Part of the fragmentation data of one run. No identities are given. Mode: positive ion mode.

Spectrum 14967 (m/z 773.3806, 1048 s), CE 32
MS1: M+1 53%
72.8727   11 / 74.2351   10 / 166.5767   11 / 184.0733   100 / 186.1770   11

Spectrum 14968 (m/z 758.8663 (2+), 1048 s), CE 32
124.9990   5 / 184.0359   4 / 184.0736   100 / 291.8074   4 / 302.7833   3 / 367.3225   9 / 375.7266   3 / 392.2897   3 / 405.8805   3 / 423.8856   4 / 435.9241   6 / 437.9223   3 / 439.9142   16 / 453.9316   4 / 454.9348   3 / 576.4940   3 / 583.8605   3 / 584.9039   5 / 594.9012   5 / 595.8951   4 / 596.8973   13 / 598.8943   34 / 599.8931   15 / 612.8912   6 / 613.9006   7 / 639.4396   4 / 698.5255   8 / 916.8475   3

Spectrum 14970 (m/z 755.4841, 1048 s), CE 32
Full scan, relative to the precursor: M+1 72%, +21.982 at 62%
60.0629   15 / 80.9483   21 / 86.0963   18 / 96.9426   15 / 140.0281   17 / 146.9820   38 / 514.4635   100 / 638.4421   34 / 697.5140   53 / 710.3149   16

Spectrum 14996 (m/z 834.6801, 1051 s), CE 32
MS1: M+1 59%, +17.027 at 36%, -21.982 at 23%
124.9372   1 / 184.0739   1 / 203.0524   1 / 207.9989   1 / 463.2141   1 / 672.6210   1 / 747.4949   2 / 834.6808   100

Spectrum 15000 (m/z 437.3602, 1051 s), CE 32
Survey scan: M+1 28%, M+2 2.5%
340.8127   1 / 362.4026   1 / 437.3613   100

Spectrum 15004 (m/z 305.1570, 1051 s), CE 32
51.9403   7 / 67.9351   10 / 68.9426   2 / 84.9381   3 / 90.9761   2 / 102.9476   3 / 183.8556   2 / 201.8662   13 / 202.8736   28 / 203.8806   9 / 216.8912   5 / 217.8598   2 / 218.8683   35 / 219.8751   12 / 220.8840   42 / 221.8855   5 / 230.8664   3 / 232.8854   2 / 234.8996   8 / 236.8789   2 / 242.9068   6 / 259.8424   1 / 272.9523   2 / 276.8543   2 / 277.8526   3 / 290.9621   12 / 291.9626   2 / 305.1581   100

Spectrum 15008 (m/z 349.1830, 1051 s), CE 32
64.9774   1 / 80.9476   2 / 130.1712   1 / 139.0158   2 / 168.0409   1 / 196.9733   1 / 200.8777   3 / 216.8732   3 / 218.8909   4 / 272.9817   8 / 282.8729   1 / 302.9464   5 / 320.9632   5 / 349.1826   100

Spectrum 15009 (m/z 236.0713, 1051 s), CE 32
51.9406   16 / 67.9354   7 / 75.9361   10 / 80.9481   18 / 82.9452   10 / 83.9298   19 / 105.0338   13 / 106.9451   12 / 106.9639   13 / 107.9616   100 / 108.9598   22 / 118.9431   8 / 119.9519   12 / 121.9784   10 / 125.9714   28 / 127.9687   19 / 130.9437   21 / 155.9938   8 / 174.0061   73 / 175.9975   17 / 176.0231   35 / 179.9353   8 / 189.9593   15 / 194.0007   8 / 207.9678   24 / 208.0478   16 / 221.9540   11 / 222.0320   8

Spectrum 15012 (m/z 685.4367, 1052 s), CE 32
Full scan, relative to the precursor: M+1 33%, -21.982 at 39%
80.9486   1 / 86.0961   1 / 87.0995   1 / 100.9428   1 / 138.9530   1 / 184.0741   7 / 185.0768   1 / 304.8682   1 / 317.2100   4 / 685.4335   100

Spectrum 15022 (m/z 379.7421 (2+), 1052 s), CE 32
55.0544   2 / 60.0813   2 / 81.0705   2 / 83.0856   2 / 86.0962   13 / 95.0859   2 / 100.1125   2 / 102.0916   2 / 104.1072   3 / 125.0003   6 / 184.0735   100 / 185.0773   4 / 221.5858   2 / 251.1234   4 / 251.6245   3 / 259.0016   11 / 260.2357   4 / 262.2544   7 / 273.9947   2 / 318.1712   5 / 369.7286   3 / 370.2369   7 / 370.7367   53 / 371.2376   18 / 379.7429   8 / 556.3985   2

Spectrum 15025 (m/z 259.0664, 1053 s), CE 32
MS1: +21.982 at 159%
51.9403   3 / 67.9349   5 / 80.9480   3 / 83.9299   3 / 102.9481   3 / 144.9581   2 / 167.0189   11 / 170.1180   4 / 182.9613   2 / 183.0157   6 / 185.0296   28 / 185.0627   3 / 197.0290   14 / 201.0243   7 / 201.8654   8 / 203.8828   3 / 213.0274   4 / 215.0402   100 / 215.0795   2 / 218.8687   16 / 219.8768   19 / 220.8821   3 / 227.0482   8 / 231.0366   5 / 245.0508   97 / 245.0978   2

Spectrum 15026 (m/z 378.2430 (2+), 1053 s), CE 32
55.0546   3 / 67.0547   2 / 69.0699   3 / 81.0701   3 / 86.0966   9 / 93.0703   3 / 95.0856   3 / 104.1075   4 / 184.0737   35 / 184.1091   2 / 237.9938   4 / 250.1221   5 / 250.6163   7 / 255.0082   3 / 256.0037   28 / 262.2535   13 / 332.1810   3 / 349.4067   9 / 349.9052   8 / 350.1702   2 / 350.4074   4 / 358.9138   3 / 368.7412   12 / 369.2379   100 / 369.7397   39 / 370.2407   3 / 378.2407   5 / 434.1803   3

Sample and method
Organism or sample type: Homo sapiens
Acquired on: Thermo Q Exactive HF-X Orbitrap
Preparation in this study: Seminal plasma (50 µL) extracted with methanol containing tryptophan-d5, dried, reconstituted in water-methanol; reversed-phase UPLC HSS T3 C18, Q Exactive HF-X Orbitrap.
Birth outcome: Not-live birth
Material: seminal plasma
Clinical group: normal semen quality
Sample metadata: seminal quality: NSQ
Data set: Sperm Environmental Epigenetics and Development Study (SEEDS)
